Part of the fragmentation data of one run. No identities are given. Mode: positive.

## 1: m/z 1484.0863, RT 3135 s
718.6481:119;
734.7051:560;
735.7253:399;
736.7648:462;
737.7190:342;
738.6761:121;
746.6913:182;
747.7223:310;
748.6427:763;
749.7281:790;
750.6333:1000;
751.6997:117;
762.6891:108;
1425.2269:139

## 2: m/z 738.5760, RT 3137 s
124.9992:45;
127.0033:19;
184.0724:1000;
185.0761:451;
186.0768:488;
187.0801:116;
188.0810:19

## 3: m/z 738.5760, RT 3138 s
184.0476:1000;
185.0355:484;
186.0011:620;
187.0003:161;
188.1328:22;
480.5346:11;
498.4631:12;
499.4641:15;
679.5596:134

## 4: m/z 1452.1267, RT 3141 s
716.6382:39;
717.6835:72;
718.6548:1000;
720.4807:15;
732.7614:117;
734.6605:656;
735.7271:78;
736.7146:55;
748.6279:135;
749.6571:28;
901.7684:21;
917.7300:96;
918.7858:16;
1393.2087:59

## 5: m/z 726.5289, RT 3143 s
184.0951:13;
242.1459:13;
361.3712:243;
362.3577:390;
363.2298:233;
364.2885:811;
365.2816:1000;
366.2849:630;
367.4052:29;
375.4433:13;
486.4927:14;
626.5299:10;
667.6876:21;
708.7078:659

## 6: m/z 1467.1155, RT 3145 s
721.7384:78;
731.7275:182;
732.6158:850;
733.6196:619;
734.6099:704;
735.7050:1000;
736.7439:238;
746.7129:65;
747.7237:83;
748.7184:214;
917.7074:332;
918.8016:384;
919.7775:241;
1408.0778:157

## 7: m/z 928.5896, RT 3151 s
264.3079:342;
505.4868:289;
556.6025:271;
589.0142:286;
599.9490:387;
672.4528:301;
724.6981:291;
733.7128:378;
734.7134:342;
746.7581:338;
811.5442:333;
854.8007:293;
882.6283:518;
910.6959:1000

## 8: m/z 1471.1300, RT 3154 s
734.6479:424;
735.6343:994;
736.6393:1000;
737.6327:419;
748.7207:50;
749.6257:137;
750.6691:126;
751.6699:75;
820.8196:16;
821.7805:18;
918.7618:56;
919.7079:49;
920.7509:40;
1412.2201:76

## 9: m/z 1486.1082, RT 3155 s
184.0723:1000;
185.0764:175;
245.3053:42;
314.8618:44;
361.1548:48;
405.4534:47;
615.4269:44;
885.7133:42;
1116.7296:47;
1161.2302:47;
1239.3235:48;
1268.0814:41;
1297.5029:131;
1379.5939:46

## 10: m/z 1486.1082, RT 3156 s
734.9094:484;
735.7452:631;
736.7993:279;
749.6827:391;
750.6506:532;
751.7250:1000;
752.7087:727;
764.7418:121;
765.7892:109;
766.6559:124;
918.8229:148;
1119.6975:250;
1212.5042:121;
1427.0808:144

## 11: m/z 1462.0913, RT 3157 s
692.5406:166;
704.6379:261;
728.6428:1000;
731.7480:298;
734.8262:173;
742.7133:178;
744.6387:148;
756.8274:573;
757.7217:196;
855.7338:315;
914.9780:209;
917.9944:194;
994.9899:241;
1313.2281:263

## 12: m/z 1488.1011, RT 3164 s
478.3737:36;
479.3242:30;
571.5963:59;
694.5292:60;
695.5403:45;
748.7045:75;
749.6547:31;
753.7330:79;
754.7374:192;
756.7104:152;
757.7302:35;
993.0881:48;
1120.8156:1000;
1121.4957:492

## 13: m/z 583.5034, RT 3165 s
135.0476:87;
201.1228:70;
203.2228:95;
261.2062:67;
267.2483:70;
269.2048:242;
271.2937:63;
277.3143:76;
279.2691:1000;
285.2984:156;
491.5898:159;
509.5994:92;
547.6261:50;
565.6492:381

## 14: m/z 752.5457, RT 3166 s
184.0785:158;
362.4262:154;
363.3494:174;
364.3149:695;
365.2924:972;
366.2686:519;
387.3045:251;
388.3052:341;
389.3891:313;
390.3045:607;
391.3157:1000;
392.3350:631;
611.6669:206;
734.6749:849

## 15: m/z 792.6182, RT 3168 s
184.0303:193;
184.9188:11;
607.7416:46;
651.6301:1000;
652.5612:19;
732.5687:13;
734.6626:371

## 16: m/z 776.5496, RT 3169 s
184.0029:22;
385.2990:41;
386.2972:74;
387.3359:88;
388.2627:871;
389.2971:338;
390.2664:243;
391.2746:250;
392.2564:115;
635.5756:1000;
636.6351:18;
716.5826:16;
757.5905:20;
758.5790:196

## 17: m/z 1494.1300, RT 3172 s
734.6206:892;
735.6315:73;
736.6216:35;
748.6277:137;
749.7046:12;
758.6530:59;
759.6895:77;
760.6541:1000;
761.5251:19;
773.9539:15;
774.7483:150;
917.6733:44;
943.8127:51;
1435.1864:50

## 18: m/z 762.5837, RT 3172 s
184.0421:1000;
185.0021:256;
186.0338:125;
212.0474:16;
378.3280:89;
385.3174:34;
478.4523:49;
479.3473:25;
497.5029:23;
621.6302:20;
634.3619:20;
703.6694:24;
719.5449:45;
744.6033:44

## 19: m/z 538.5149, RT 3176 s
184.1355:18;
281.0729:21;
282.1162:15;
283.0577:29;
504.2260:11;
505.1824:109;
506.2641:11;
520.5844:1000;
521.2346:318;
522.2935:21

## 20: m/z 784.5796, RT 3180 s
183.9958:1000;
185.0309:21;
478.3599:13;
496.2907:13;
599.5486:26;
600.5712:106;
601.5748:45;
643.7345:11;
723.6575:78;
724.5638:740;
725.5441:339;
741.6058:10

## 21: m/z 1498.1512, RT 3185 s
98.9838:35;
104.1068:13;
124.9992:99;
184.0722:1000;
185.0760:204;
186.0766:107;
198.0875:18

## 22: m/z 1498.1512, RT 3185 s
734.6000:236;
735.6180:681;
736.6349:851;
737.6298:694;
738.6635:216;
749.6635:119;
750.6726:151;
760.6377:212;
761.6500:731;
762.6432:1000;
763.6365:669;
764.7046:259;
776.7059:133;
1439.3104:180

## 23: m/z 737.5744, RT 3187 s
104.1067:11;
124.9993:31;
184.0724:1000;
185.0761:355;
186.0768:292;
187.0802:39

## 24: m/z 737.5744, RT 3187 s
184.0319:1000;
185.0384:399;
186.0179:315;
186.9753:44

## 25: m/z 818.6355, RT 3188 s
184.0132:676;
478.4914:40;
479.3272:30;
508.5091:16;
562.3812:26;
633.6942:182;
635.6326:19;
677.6107:1000;
678.7665:24;
757.7977:29;
758.6003:358;
759.5889:314;
760.6790:958;
800.6957:33

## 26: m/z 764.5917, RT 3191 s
124.9993:39;
127.0035:12;
184.0723:1000;
185.0760:381;
186.0767:399;
187.0802:91;
188.0808:11

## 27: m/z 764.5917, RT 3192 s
183.9772:1000;
185.0133:451;
185.9998:423;
187.0247:106;
188.0480:32;
499.5633:11;
506.3690:18;
507.4814:14;
524.5420:13;
623.5229:77;
705.5050:55;
721.6240:33;
746.6270:24

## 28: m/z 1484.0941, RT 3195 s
497.3218:57;
734.8298:443;
735.5928:425;
736.5913:282;
737.7703:73;
748.6624:67;
749.6942:806;
750.6758:1000;
751.6027:380;
764.5850:100;
765.7994:113;
915.9749:55;
934.6472:93;
1232.9612:197

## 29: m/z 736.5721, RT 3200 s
124.9992:28;
184.0724:1000;
185.0760:258;
186.0768:104

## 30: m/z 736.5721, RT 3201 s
184.0374:1000;
185.0312:308;
186.0315:126;
497.4461:14;
498.4104:11

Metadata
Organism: Mus musculus
Mass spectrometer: LTQ Orbitrap Velos Pro
Method: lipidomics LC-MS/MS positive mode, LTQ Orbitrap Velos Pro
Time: 7 days
Material: lung
Title: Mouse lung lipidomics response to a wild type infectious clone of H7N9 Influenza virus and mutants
